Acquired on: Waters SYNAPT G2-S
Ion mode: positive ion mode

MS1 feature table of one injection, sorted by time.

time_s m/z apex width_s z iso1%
56 137.071 2.1e3 4 - -
56 287.083 1.8e3 3 - -
56 195.026 1.8e3 5 - -
56 163.050 1.6e3 3 - -
56 141.102 1.5e3 5 - -
56 170.013 7.4e2 4 - -
56 394.170 4.2e2 5 - -
57 229.118 7.7e3 5 - -
57 286.140 5.9e3 4 - -
57 269.111 5.7e3 4 - -
57 187.108 5.3e3 4 - -
57 259.075 4.5e3 4 - -
57 256.093 3.7e3 8 1 14
57 183.113 3.3e3 4 - -
57 180.102 3.2e3 6 - -
57 169.098 3.0e3 6 - -
57 124.076 2.6e3 8 - -
57 285.085 2.6e3 7 - -
57 158.081 2.5e3 6 - -
57 339.113 2.3e3 6 - -
57 228.085 2.2e3 5 - -
57 234.064 1.9e3 4 - -
57 270.110 1.9e3 11 - -
57 242.066 1.8e3 6 - -
57 483.085 1.3e3 5 - -
57 327.067 1.3e3 6 - -
57 165.102 1.2e3 3 - -
57 187.058 1.2e3 4 - -
57 285.053 1.0e3 6 - -
57 198.124 1.0e3 9 - -
57 243.042 9.7e2 10 - -
57 488.177 8.7e2 4 - -
57 310.100 7.6e2 10 - -
57 224.103 7.3e2 17 - -
57 300.068 6.4e2 5 - -
57 247.129 6.4e2 10 - -
57 344.068 5.1e2 5 - -
57 126.022 5.0e2 18 - -
57 137.107 4.6e2 4 - -
57 330.117 4.6e2 5 - -
58 421.085 4.5e3 3 - -
58 221.092 3.5e3 4 - -
58 370.074 2.6e3 4 - -
58 416.155 2.4e3 5 - -
58 186.076 1.8e3 7 - -
58 261.145 1.6e3 4 - -
58 154.050 1.6e3 4 - -
58 621.143 1.6e3 4 - -
58 605.168 1.2e3 6 - -
58 166.049 9.1e2 4 - -
58 330.041 8.9e2 6 - -
58 317.171 8.1e2 6 - -
58 314.064 7.3e2 8 - -
58 369.042 7.3e2 10 - -
58 244.057 4.0e2 6 - -
59 283.140 8.3e3 3 - -
59 304.102 6.0e3 4 - -
59 128.071 5.1e3 5 - -
59 226.119 4.1e3 4 - -
59 142.050 3.7e3 3 - -
59 370.171 3.5e3 4 - -
59 178.097 2.5e3 4 - -
59 185.042 1.6e3 10 - -
59 196.097 1.5e3 5 - -
59 187.018 1.1e3 10 - -
59 207.112 1.1e3 6 - -
59 169.068 5.9e2 16 - -
59 299.065 5.6e2 8 - -
59 328.103 5.5e2 4 - -
59 262.092 4.6e2 9 - -
59 256.117 4.3e2 8 - -
59 171.063 4.3e2 6 - -
60 122.060 6.4e3 4 - -
60 198.075 3.2e3 10 - -
60 211.107 1.9e3 7 - -
60 261.054 1.4e3 6 - -
60 371.057 9.1e2 9 - -
60 610.199 8.7e2 4 - -
60 260.113 5.4e2 16 - -
60 243.046 4.5e2 12 - -
61 442.098 4.4e3 3 - -
61 185.092 4.2e3 3 - -
61 215.139 4.0e3 4 - -
61 311.134 2.9e3 6 - -
61 167.081 2.4e3 5 - -
61 194.081 2.4e3 4 - -
61 407.115 2.3e3 9 - -
61 270.095 2.2e3 4 - -
61 149.071 2.2e3 3 - -
61 359.038 2.2e3 9 - -
61 218.113 1.9e3 3 - -
61 423.090 1.8e3 9 - -
61 196.059 1.8e3 5 - -
61 282.134 1.6e3 4 - -
61 206.103 1.3e3 5 - -
61 185.055 8.7e2 6 - -
61 156.114 8.6e2 5 - -
61 140.034 8.6e2 9 - -
61 333.121 8.1e2 6 - -
61 321.082 7.0e2 7 - -
61 230.102 6.6e2 5 - -
61 163.041 5.9e2 16 - -
61 167.032 5.6e2 6 - -
61 195.113 4.4e2 4 - -
62 305.090 6.6e3 4 - -
62 289.116 5.5e3 4 - -
62 126.092 5.4e3 5 - -
62 223.144 5.3e3 4 - -
62 225.123 4.8e3 5 - -
62 244.154 3.3e3 3 - -
62 249.124 3.1e3 4 - -
62 210.076 2.6e3 4 - -
62 179.118 2.1e3 4 - -
62 229.032 1.6e3 4 - -
62 298.091 1.3e3 6 - -
62 309.103 7.6e2 4 - -
62 145.031 7.3e2 22 - -
62 327.072 6.6e2 7 - -
63 146.060 5.2e3 4 - -
63 361.208 4.5e3 3 - -
63 237.087 3.8e3 4 - -
63 154.086 3.3e3 4 - -
63 402.144 2.5e3 4 - -
63 348.051 1.3e3 12 - -
63 332.077 1.2e3 8 - -
63 267.666 1.2e3 4 - -
63 314.068 8.8e2 8 - -
63 527.130 7.1e2 5 - -
63 297.105 6.2e2 11 - -
63 271.071 5.2e2 8 - -
63 311.086 4.6e2 7 - -
63 220.920 4.4e2 5 - -
63 564.080 3.8e2 5 - -
64 150.055 7.5e3 4 - -
64 348.068 2.5e3 5 - -
64 215.103 2.3e3 6 - -
64 170.093 2.0e3 5 - -
64 287.074 2.0e3 6 - -
64 340.064 1.9e3 6 - -
64 475.135 1.2e3 4 - -
64 134.027 1.1e3 7 - -
64 176.038 1.1e3 9 - -
64 260.023 1.1e3 8 - -
64 303.048 9.1e2 5 - -
64 268.082 5.4e2 7 - -
64 296.073 4.9e2 7 - -
64 315.165 4.0e2 9 - -
65 174.055 5.0e3 6 - -
65 186.076 3.0e3 6 - -
65 233.113 2.6e3 11 - -
65 267.095 2.1e3 5 - -
65 616.258 1.7e3 5 - -
65 159.074 1.6e3 5 - -
65 135.056 1.1e3 8 - -
65 150.103 1.1e3 5 - -
65 492.254 1.0e3 9 - -
65 258.097 4.1e2 9 - -
67 127.039 5.2e3 7 - -
67 108.045 4.9e3 6 - -
67 110.060 4.6e3 7 - -
67 168.065 4.6e3 7 - -
67 132.102 3.8e3 6 - -
67 291.070 1.9e3 6 - -
67 122.025 1.6e3 7 - -
67 180.065 1.3e3 7 - -
67 169.008 1.2e3 8 - -
67 229.066 9.3e2 15 - -
67 110.035 7.0e2 8 - -
67 132.078 7.0e2 9 - -
67 201.124 4.9e2 11 - -
67 329.142 3.6e2 9 - -
68 196.097 6.8e3 5 - -
68 302.182 3.5e3 5 - -
68 158.081 3.3e3 5 - -
68 250.074 1.1e3 6 - -
68 321.065 1.0e3 3 - -
68 207.076 9.6e2 5 - -
68 249.134 8.9e2 5 - -
68 508.735 8.9e2 6 - -
68 432.092 8.1e2 8 - -
68 341.067 7.5e2 13 - -
68 231.082 6.3e2 6 - -
68 232.061 3.8e2 13 - -
69 230.114 5.9e3 3 - -
69 195.077 5.2e3 3 - -
69 114.067 3.6e3 4 - -
69 343.161 3.4e3 6 - -
69 244.129 2.4e3 4 - -
69 251.102 1.6e3 4 - -
69 125.071 1.5e3 5 - -
69 143.034 1.0e3 9 - -
69 167.118 5.8e2 7 - -
70 126.055 3.3e3 7 - -
70 100.076 2.6e3 12 - -
70 198.124 2.1e3 8 - -
70 127.123 1.9e3 4 - -
70 210.075 1.8e3 5 - -
70 208.100 1.8e3 5 - -
70 283.139 1.6e3 5 - -
70 143.082 1.4e3 4 - -
70 345.041 9.8e2 4 - -
70 103.009 8.5e2 29 - -
70 462.197 8.5e2 10 - -
70 356.135 8.0e2 3 - -
70 278.067 7.7e2 5 - -
70 146.081 6.9e2 7 - -
70 176.129 5.9e2 5 - -
70 241.029 5.2e2 5 - -
71 359.038 7.5e3 5 1 13
71 145.050 7.0e3 5 - -
71 258.134 5.2e3 7 - -
71 193.100 2.7e3 3 - -
71 167.032 2.0e3 4 - -
71 375.114 1.7e3 4 - -
71 261.144 1.1e3 5 - -
71 316.136 8.4e2 7 - -
71 164.036 7.5e2 16 - -
71 321.081 6.9e2 10 - -
71 365.046 4.9e2 7 - -
71 144.036 4.3e2 8 - -
72 157.097 8.1e3 5 - -
72 255.074 7.9e3 4 - -
72 175.108 7.1e3 4 - -
72 215.139 7.1e3 4 - -
72 182.080 6.4e3 4 - -
72 115.087 4.2e3 4 - -
72 382.149 4.1e3 5 - -
72 200.103 3.7e3 4 - -
72 230.139 3.2e3 7 1 15
72 146.060 2.1e3 4 - -
72 221.081 1.8e3 4 - -
72 302.067 1.7e3 6 - -
72 129.103 1.7e3 3 - -
72 171.113 1.7e3 3 - -
72 205.052 1.7e3 6 - -
72 437.105 1.6e3 4 - -
72 432.151 1.5e3 4 - -
72 347.156 1.5e3 7 - -
72 198.087 1.4e3 4 - -
72 204.123 1.3e3 3 - -
72 124.076 1.2e3 4 - -
72 318.041 1.2e3 4 - -
72 302.136 1.1e3 17 - -
72 139.087 9.7e2 4 - -
72 260.197 9.1e2 5 - -
72 243.145 8.2e2 4 - -
72 211.076 7.2e2 3 - -
72 212.127 4.3e2 6 - -
73 209.129 8.2e3 3 - -
73 198.075 5.7e3 5 - -
73 313.151 4.2e3 6 - -
73 137.060 3.1e3 5 - -
73 147.046 3.0e3 3 - -
73 158.118 2.8e3 8 - -
73 242.114 2.5e3 5 - -
73 166.086 2.3e3 5 - -
73 152.057 1.3e3 5 - -
73 102.013 1.2e3 21 - -
73 116.977 1.1e3 18 - -
73 131.003 1.0e3 24 - -
73 130.008 1.0e3 19 - -
73 483.121 9.8e2 7 - -
73 295.162 9.0e2 8 - -
73 253.081 8.2e2 9 - -
73 330.130 6.6e2 5 - -
73 449.229 6.5e2 6 - -
73 119.050 6.2e2 3 - -
73 145.106 5.6e2 17 - -
73 204.951 5.2e2 17 - -
73 328.100 5.2e2 8 - -
73 158.003 5.0e2 24 - -
74 152.034 7.3e3 5 - -
74 265.085 5.4e3 5 1 21
74 294.154 2.6e3 14 - -
74 170.045 2.2e3 6 - -
74 240.086 1.9e3 5 - -
74 218.103 1.9e3 4 - -
74 156.113 1.9e3 5 - -
74 342.082 1.2e3 4 - -
74 149.014 7.3e2 16 - -
74 124.040 4.6e2 6 - -
75 184.108 5.4e3 3 - -
75 237.124 5.3e3 4 - -
75 230.114 5.2e3 4 - -
75 243.043 5.2e3 5 - -
75 343.161 5.0e3 4 - -
75 307.059 4.8e3 3 - -
75 353.084 4.4e3 3 - -
75 191.082 2.0e3 3 - -
75 169.061 2.0e3 6 - -
75 235.108 1.8e3 4 - -
75 214.108 1.7e3 3 - -
75 214.017 1.7e3 5 - -
75 186.021 1.6e3 14 - -
75 341.047 1.5e3 8 - -
75 171.077 1.5e3 6 - -
75 219.079 1.5e3 16 - -
75 272.113 1.1e3 4 - -
75 119.016 9.5e2 6 - -
75 288.102 5.9e2 6 - -
75 314.133 3.7e2 9 - -
76 173.092 7.1e3 3 - -
76 192.033 7.1e3 4 - -
76 212.103 7.1e3 4 - -
76 122.026 6.4e3 4 - -
76 127.087 5.8e3 5 - -
76 487.105 4.0e3 5 - -
76 301.140 3.8e3 4 - -
76 259.136 2.9e3 7 - -
76 240.036 2.7e3 9 - -
76 313.053 1.8e3 5 - -
76 149.072 1.7e3 3 - -
76 219.113 1.3e3 4 - -
76 110.060 1.0e3 14 - -
76 339.117 9.9e2 9 - -
76 529.224 9.0e2 5 - -
76 294.108 8.9e2 7 - -
76 469.104 6.8e2 7 - -
77 168.066 3.7e3 5 - -
77 291.083 3.0e3 7 - -
77 265.155 2.9e3 4 - -
77 315.065 2.8e3 4 - -
77 333.114 2.4e3 8 - -
77 600.261 2.2e3 3 - -
77 262.017 1.4e3 7 - -
77 156.077 1.4e3 5 - -
78 542.256 8.3e3 3 - -
78 456.207 5.9e3 7 1 21
78 475.135 3.3e3 11 - -
78 162.022 3.2e3 5 - -
78 414.198 1.8e3 5 - -
78 219.043 1.4e3 6 - -
78 384.187 1.4e3 3 - -
79 140.071 7.9e3 4 - -
79 226.069 5.8e3 4 - -
79 206.118 4.1e3 3 - -
79 271.039 3.2e3 6 - -
79 167.118 2.1e3 6 - -
79 121.065 2.1e3 3 - -
79 339.070 1.5e3 9 - -
79 354.079 1.3e3 8 - -
79 169.098 1.1e3 5 - -
79 114.055 1.1e3 12 - -
79 186.090 1.0e3 6 - -
79 501.231 8.8e2 9 - -
79 360.087 8.3e2 5 - -
80 134.060 7.9e3 4 - -
80 289.049 7.8e3 10 - -
80 195.077 6.3e3 5 - -
80 180.065 5.8e3 5 - -
80 119.050 5.3e3 4 - -
80 228.086 2.5e3 8 - -
80 357.178 1.6e3 6 - -
80 514.736 1.4e3 5 - -
80 217.041 1.3e3 5 - -
80 384.089 1.0e3 7 - -
80 255.097 8.9e2 8 - -
80 270.145 8.6e2 7 - -
80 246.098 7.3e2 5 - -
81 226.119 7.5e3 5 - -
81 296.160 7.1e3 7 - -
81 265.085 6.3e3 4 - -
81 399.126 6.2e3 6 - -
81 272.124 5.7e3 4 - -
81 233.113 5.0e3 4 - -
81 160.076 3.9e3 4 - -
81 187.108 3.3e3 5 - -
81 137.060 3.3e3 5 - -
81 220.063 3.1e3 6 - -
81 325.140 2.9e3 8 - -
81 244.129 2.8e3 5 - -
81 147.044 2.7e3 6 - -
81 179.071 1.9e3 5 - -
81 177.055 1.9e3 5 - -
81 279.093 1.7e3 15 - -
81 234.078 8.8e2 7 - -
83 175.108 7.1e3 5 - -
83 584.268 6.9e3 4 1 27
83 167.081 6.8e3 6 - -
83 251.103 6.3e3 8 - -
83 269.095 5.7e3 5 - -
83 211.108 5.7e3 8 - -
83 180.102 4.6e3 5 - -
83 217.191 4.5e3 7 - -
83 171.113 3.9e3 5 - -
83 286.176 3.8e3 6 - -
83 191.082 3.5e3 7 - -
83 130.087 3.0e3 5 - -
83 241.119 2.7e3 6 - -
83 129.103 2.6e3 5 - -
83 288.144 2.5e3 12 - -
83 313.150 2.4e3 8 - -
83 194.081 2.4e3 20 - -
83 284.131 2.0e3 14 - -
83 270.097 2.0e3 7 - -
83 206.094 1.4e3 7 - -
83 329.145 1.3e3 7 - -
83 109.028 1.3e3 7 - -
83 165.066 1.3e3 11 - -
83 308.119 1.1e3 6 - -
